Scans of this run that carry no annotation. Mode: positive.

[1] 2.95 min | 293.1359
{"mz": [94.0317, 102.0907, 133.0782, 134.0912, 135.0814, 137.0961, 144.9609, 151.1082, 151.8165, 152.1188, 153.0504, 157.0778, 173.0961, 177.1680, 193.1341, 211.1331, 216.1278, 233.1071, 236.1320, 236.8832, 249.0782, 270.1920, 274.2176, 275.1066, 275.1644, 275.1933, 291.1647, 293.1334], "intensity": [15, 11, 11, 8, 12, 10, 8, 5, 8, 12, 13, 8, 12, 8, 11, 9, 11, 24, 8, 10, 12, 10, 13, 11, 9, 12, 29, 100]}

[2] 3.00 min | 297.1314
{"mz": [79.0526, 85.1034, 89.0583, 95.0843, 107.0553, 109.1036, 119.0883, 123.0803, 133.0888, 135.1219, 157.0975, 161.1315, 170.1013, 174.9964, 201.0898, 216.1304, 235.1322, 236.1346, 237.1109, 251.1138, 255.9954, 257.2460, 268.0578, 283.0241, 291.0068, 295.1513, 295.2242, 297.1327], "intensity": [9, 9, 3, 24, 9, 19, 6, 9, 7, 21, 6, 6, 8, 10, 7, 5, 22, 11, 7, 5, 6, 8, 8, 8, 8, 96, 5, 100]}

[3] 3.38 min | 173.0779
{"mz": [102.9458, 105.0707, 108.9876, 129.0691, 131.9496, 142.9854, 148.9883, 149.0705, 167.9470, 173.0778], "intensity": [26, 28, 25, 34, 10, 30, 28, 21, 26, 100]}

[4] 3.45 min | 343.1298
{"mz": [125.0621, 151.1098, 151.1241, 167.0912, 179.1080, 181.1557, 194.0825, 208.1113, 223.1762, 238.2841, 238.8439, 240.0994, 240.2018, 240.2299, 261.2216, 262.0564, 264.0026, 273.0544, 280.2363, 283.2509, 285.2033, 301.1596, 318.1891, 319.1785, 324.1675, 325.2451, 327.1994, 341.1866, 341.2593, 343.1318], "intensity": [8, 6, 6, 7, 10, 11, 13, 13, 8, 6, 5, 11, 20, 27, 10, 7, 11, 6, 7, 6, 8, 8, 31, 6, 11, 10, 9, 13, 10, 100]}

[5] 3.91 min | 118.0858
{"mz": [76.9349, 118.0863], "intensity": [12, 100]}

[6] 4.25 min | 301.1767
{"mz": [91.0562, 95.0872, 137.1302, 150.1343, 154.9621, 162.0475, 177.1209, 186.0804, 210.9925, 239.9626, 241.1847, 275.8531, 279.9134, 297.0988, 301.1786], "intensity": [22, 8, 13, 5, 9, 9, 11, 8, 8, 9, 10, 5, 6, 15, 100]}

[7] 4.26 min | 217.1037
{"mz": [108.9540, 198.1878, 210.9245, 217.1076], "intensity": [10, 9, 11, 100]}

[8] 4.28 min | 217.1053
{"mz": [84.9586, 109.0989, 123.1180, 141.0688, 147.1161, 154.9441, 174.9026, 184.0665, 217.1033], "intensity": [12, 9, 7, 9, 8, 4, 6, 5, 100]}

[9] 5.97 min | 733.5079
{"mz": [85.0635, 89.0565, 102.0665, 113.0618, 127.1501, 133.0821, 134.0848, 143.0848, 150.1311, 193.0490, 194.0472, 199.1477, 210.1166, 227.1982, 238.0748, 297.2773, 298.2847, 299.2858, 308.2364, 337.2558, 359.2345, 435.3413, 463.2554, 480.2744, 495.3401, 555.3755, 591.6976, 615.3964, 622.8877, 712.5352, 730.4238, 730.4848, 730.9710, 731.5107, 731.7622, 733.5089], "intensity": [1, 1, 1, 1, 1, 1, 1, 1, 1, 1, 1, 1, 1, 1, 1, 2, 1, 1, 1, 1, 1, 1, 1, 1, 1, 2, 1, 1, 1, 1, 1, 2, 1, 1, 1, 100]}

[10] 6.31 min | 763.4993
{"mz": [157.1092, 333.2275, 583.3882, 761.5046, 761.5850, 763.4965], "intensity": [4, 3, 5, 100, 4, 93]}

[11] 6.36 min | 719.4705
{"mz": [659.4636, 717.4009, 717.4740, 719.4708], "intensity": [3, 3, 75, 100]}

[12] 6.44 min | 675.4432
{"mz": [173.1331, 673.4508, 675.4446], "intensity": [3, 71, 100]}

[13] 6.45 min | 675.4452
{"mz": [119.0898, 131.0857, 250.2592, 497.3523, 557.3942, 673.4498, 675.4437], "intensity": [2, 2, 2, 2, 2, 58, 100]}

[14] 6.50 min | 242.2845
{"mz": [220.8723, 242.2819], "intensity": [7, 100]}

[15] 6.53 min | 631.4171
{"mz": [131.0842, 182.0813, 200.0906, 363.1650, 429.3044, 439.2929, 568.4261, 569.4161, 629.4219, 631.4169], "intensity": [2, 2, 2, 4, 2, 2, 2, 2, 59, 100]}

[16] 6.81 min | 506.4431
{"mz": [85.0993, 103.0378, 133.0978, 150.9847, 155.0106, 175.1517, 205.2063, 230.2012, 239.1470, 265.3184, 283.2616, 284.2646, 291.1143, 297.2979, 311.2933, 312.2975, 353.2282, 355.3247, 362.3522, 369.3474, 371.2097, 385.2750, 396.9609, 410.9793, 461.3896, 462.3301, 462.3881, 473.3863, 476.0602, 477.1066, 504.2823, 506.4438], "intensity": [6, 7, 5, 5, 6, 9, 7, 8, 6, 7, 12, 4, 7, 8, 100, 18, 8, 7, 6, 4, 4, 6, 5, 8, 10, 5, 5, 4, 6, 4, 4, 18]}

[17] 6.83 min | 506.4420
{"mz": [83.0837, 95.0854, 111.1164, 133.0869, 172.1111, 175.1271, 177.1125, 210.0064, 212.8760, 240.2055, 264.2408, 275.1607, 283.2621, 304.9637, 310.8952, 311.2945, 311.7151, 311.9442, 312.3000, 315.2337, 331.2134, 331.2710, 364.9771, 429.3640, 440.4054, 444.3858, 448.1049, 452.3402, 457.4064, 461.3851, 503.2874, 504.3374, 506.4448], "intensity": [7, 5, 5, 5, 4, 6, 5, 5, 4, 6, 4, 4, 12, 4, 5, 100, 3, 6, 23, 4, 4, 5, 6, 3, 4, 3, 4, 4, 4, 5, 5, 3, 22]}

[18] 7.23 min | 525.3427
{"mz": [81.0417, 95.0834, 97.1025, 121.1015, 133.0635, 142.0251, 161.1342, 169.0999, 177.0852, 220.2141, 245.1005, 264.2419, 270.9857, 283.2650, 298.2474, 332.2627, 384.3774, 402.3737, 403.3943, 417.2420, 432.3555, 434.3970, 453.3225, 454.3302, 463.4318, 480.3776, 505.4742, 510.5811, 519.5167, 522.3757, 523.3099, 523.3721, 523.4004, 523.4616, 525.3419], "intensity": [3, 4, 8, 4, 4, 11, 5, 4, 4, 5, 6, 4, 3, 3, 4, 4, 3, 5, 3, 4, 4, 4, 3, 3, 3, 5, 3, 5, 3, 5, 3, 8, 6, 3, 100]}

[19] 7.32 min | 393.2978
{"mz": [81.0723, 95.0866, 109.0970, 113.1307, 143.0850, 147.1156, 149.0222, 149.1302, 166.0719, 167.0327, 167.0619, 169.1237, 191.1755, 205.2036, 206.1971, 221.1179, 235.9924, 279.2912, 281.1762, 295.1296, 301.8849, 336.9874, 351.1983, 390.8617, 391.3001, 393.2967], "intensity": [1, 1, 1, 1, 1, 1, 13, 1, 1, 2, 1, 1, 1, 1, 1, 1, 1, 1, 1, 1, 1, 1, 1, 1, 2, 100]}

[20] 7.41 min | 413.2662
{"mz": [93.0664, 118.0869, 119.0871, 129.0903, 187.1344, 189.0145, 189.1216, 204.0779, 205.1112, 291.3021, 301.1089, 301.1390, 302.1278, 357.2209, 361.0290, 374.3721, 411.2726, 411.3505, 413.2692], "intensity": [3, 4, 8, 4, 4, 8, 5, 5, 6, 6, 2, 37, 5, 3, 6, 3, 2, 6, 100]}

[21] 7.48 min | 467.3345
{"mz": [91.0540, 95.0863, 98.9699, 98.9827, 110.1015, 171.1404, 187.1481, 251.1347, 270.2788, 352.1947, 394.2621, 404.3620, 405.3550, 430.2823, 446.3672, 448.7821, 450.4314, 452.4479, 464.3939, 465.2040, 465.3723, 467.3372], "intensity": [8, 11, 10, 13, 12, 6, 10, 9, 9, 9, 7, 7, 6, 7, 9, 4, 5, 15, 6, 8, 5, 100]}

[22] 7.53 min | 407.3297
{"mz": [89.0563, 98.9841, 100.9833, 116.9938, 121.0992, 123.1133, 137.1335, 139.0571, 140.0098, 177.0693, 205.1871, 223.1630, 227.1520, 241.1475, 325.2691, 346.2537, 359.3595, 405.3155, 405.7669], "intensity": [8, 100, 8, 6, 7, 5, 6, 4, 5, 5, 9, 5, 6, 6, 6, 5, 4, 27, 4]}

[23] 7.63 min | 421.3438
{"mz": [81.0719, 89.0572, 94.0736, 98.9831, 105.0429, 109.1049, 116.9931, 119.0884, 125.0402, 163.1046, 165.0764, 179.1813, 267.1711, 388.3157, 401.3925, 419.3366], "intensity": [5, 4, 5, 100, 3, 4, 5, 4, 4, 4, 4, 3, 5, 5, 5, 11]}

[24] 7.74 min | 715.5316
{"mz": [81.0701, 117.0892, 135.1186, 136.0731, 146.1068, 151.1096, 158.0801, 161.1276, 175.1320, 175.1546, 177.1282, 187.1455, 188.1408, 189.1282, 189.1641, 197.1308, 201.1657, 221.2238, 248.1688, 257.0949, 283.2649, 298.2646, 309.2476, 321.2550, 368.3614, 399.4004, 414.2962, 415.3054, 416.3190, 417.3218, 491.1562, 498.3458, 694.5440, 713.2996, 713.5176, 715.5369], "intensity": [2, 4, 3, 3, 4, 3, 3, 3, 6, 3, 3, 2, 2, 2, 3, 2, 6, 2, 2, 2, 2, 2, 2, 4, 4, 2, 20, 12, 7, 3, 3, 3, 3, 2, 8, 100]}

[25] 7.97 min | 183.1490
{"mz": [156.1403, 156.3596, 156.3819, 156.6741, 158.3064, 183.1451], "intensity": [100, 5, 8, 7, 7, 35]}

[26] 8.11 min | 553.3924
{"mz": [82.0737, 120.0511, 121.1018, 122.0576, 147.0389, 177.1093, 190.1163, 197.1205, 224.2388, 240.2766, 244.2787, 245.2211, 252.2733, 263.1959, 264.2047, 264.2674, 265.1847, 265.2650, 280.2598, 282.2211, 282.2896, 310.3031, 313.1780, 314.1773, 315.1788, 426.2677, 506.4821, 536.4980, 538.5280, 539.5189, 550.4723, 550.6443, 553.3904], "intensity": [2, 2, 3, 2, 2, 2, 2, 2, 2, 3, 3, 2, 2, 7, 2, 13, 2, 2, 2, 2, 2, 2, 56, 2, 5, 2, 2, 8, 6, 3, 5, 2, 100]}

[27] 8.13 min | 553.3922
{"mz": [98.9843, 107.0868, 111.1142, 117.0661, 121.1052, 123.1164, 124.0870, 148.1234, 151.0631, 183.1113, 205.1653, 206.9348, 240.2688, 256.2659, 264.2660, 265.2734, 268.2507, 268.2722, 270.2708, 280.2227, 280.2720, 284.2962, 313.1762, 374.3758, 436.3990, 520.5060, 521.4484, 536.5131, 537.4991, 538.5197, 539.5259, 550.4197, 550.4635, 550.6127, 551.4736, 553.3871], "intensity": [7, 10, 6, 5, 11, 8, 14, 5, 7, 8, 5, 6, 14, 5, 10, 7, 6, 6, 15, 8, 5, 9, 55, 5, 8, 11, 7, 10, 9, 19, 10, 30, 18, 5, 16, 100]}

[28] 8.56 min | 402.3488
{"mz": [136.0512, 137.0589, 138.0653, 150.0667, 151.0741, 163.0757, 177.0907, 178.0935, 191.1064, 192.1125, 400.3698, 402.3492], "intensity": [2, 9, 4, 1, 1, 2, 12, 1, 2, 1, 1, 100]}

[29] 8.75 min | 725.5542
{"mz": [81.0706, 83.0840, 115.0772, 141.0908, 153.0662, 163.0355, 171.1227, 183.1711, 227.1994, 228.2078, 231.1481, 256.2323, 283.2595, 284.2693, 285.2772, 287.1784, 293.2775, 311.2966, 312.2950, 384.1472, 469.3220, 544.5354, 674.2068, 679.4432, 682.0057, 691.5950, 697.8583, 710.9780, 722.6052, 723.4221, 723.5776, 723.6299, 725.5547], "intensity": [1, 1, 1, 1, 1, 1, 1, 1, 2, 1, 1, 1, 4, 1, 1, 1, 1, 3, 2, 1, 1, 1, 1, 1, 1, 1, 1, 1, 1, 1, 1, 1, 100]}

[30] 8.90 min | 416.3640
{"mz": [122.0715, 123.0788, 150.0667, 151.0746, 152.0780, 177.0903, 191.1060, 205.1219, 416.3643], "intensity": [2, 4, 7, 54, 7, 6, 12, 5, 100]}

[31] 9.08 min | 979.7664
{"mz": [255.2316, 256.2352, 283.2629, 284.2662, 311.2935, 312.2974], "intensity": [19, 3, 100, 17, 17, 5]}

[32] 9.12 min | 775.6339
{"mz": [227.1995, 228.2063, 255.2327, 256.2367, 283.2626, 284.2694, 311.2948, 312.3040], "intensity": [40, 5, 95, 15, 100, 18, 39, 6]}

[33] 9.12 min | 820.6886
{"mz": [81.0308, 87.0414, 99.0790, 101.0953, 108.0888, 109.1030, 117.0905, 135.1141, 137.1059, 159.0659, 175.1332, 177.1441, 186.1180, 215.1465, 218.0914, 227.2010, 233.1723, 253.8416, 255.2310, 281.2512, 283.2639, 291.2139, 311.2945, 312.2972, 313.3012, 429.3622, 447.2713, 571.4143, 589.4089, 786.5317, 801.6322, 816.5896, 817.6495, 818.5944, 818.6558, 820.6894], "intensity": [2, 5, 8, 8, 10, 4, 18, 3, 4, 2, 11, 3, 3, 3, 2, 6, 12, 3, 22, 4, 9, 4, 11, 3, 3, 3, 2, 3, 3, 2, 3, 3, 2, 2, 4, 100]}

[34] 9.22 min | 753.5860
{"mz": [255.2310, 256.2364, 283.2628, 284.2685, 525.3753, 750.6285, 753.5859], "intensity": [1, 1, 2, 1, 1, 1, 100]}

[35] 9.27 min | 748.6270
{"mz": [109.1007, 227.2005, 228.2065, 255.2326, 256.2353, 283.2617, 284.2659, 311.2950, 312.2997, 439.1960, 748.6300], "intensity": [4, 26, 5, 100, 18, 88, 18, 30, 7, 3, 39]}

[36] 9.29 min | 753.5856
{"mz": [87.0529, 147.1182, 152.0828, 186.1222, 256.2372, 283.2732, 284.2672, 311.2950, 312.3051, 439.2027, 497.3415, 525.3745, 665.4880, 750.6262, 751.5731, 753.5850], "intensity": [1, 1, 1, 1, 1, 1, 1, 1, 1, 1, 1, 1, 1, 1, 1, 100]}

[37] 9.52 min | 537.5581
{"mz": [281.3070, 282.2929, 283.2950, 299.3202, 310.3195, 537.5613], "intensity": [18, 100, 11, 42, 4, 40]}

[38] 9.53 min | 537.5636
{"mz": [281.3107, 282.2948, 283.2969, 299.3223, 300.3271, 537.5675], "intensity": [22, 100, 13, 33, 10, 38]}

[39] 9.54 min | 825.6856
{"mz": [255.2473, 283.2789, 284.2814, 311.3066, 312.3182, 569.4270, 821.7306, 822.7255, 823.6957, 825.6871], "intensity": [1, 3, 2, 1, 1, 1, 3, 1, 1, 100]}

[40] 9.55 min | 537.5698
{"mz": [281.3116, 282.2966, 283.2999, 299.3251, 300.3356, 537.5674], "intensity": [21, 100, 21, 35, 3, 38]}

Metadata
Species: Homo sapiens
MS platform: maXis
Extract: 90% ethanol
Material: feces (swab extract)
Data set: AMG 500 09202016
Keywords: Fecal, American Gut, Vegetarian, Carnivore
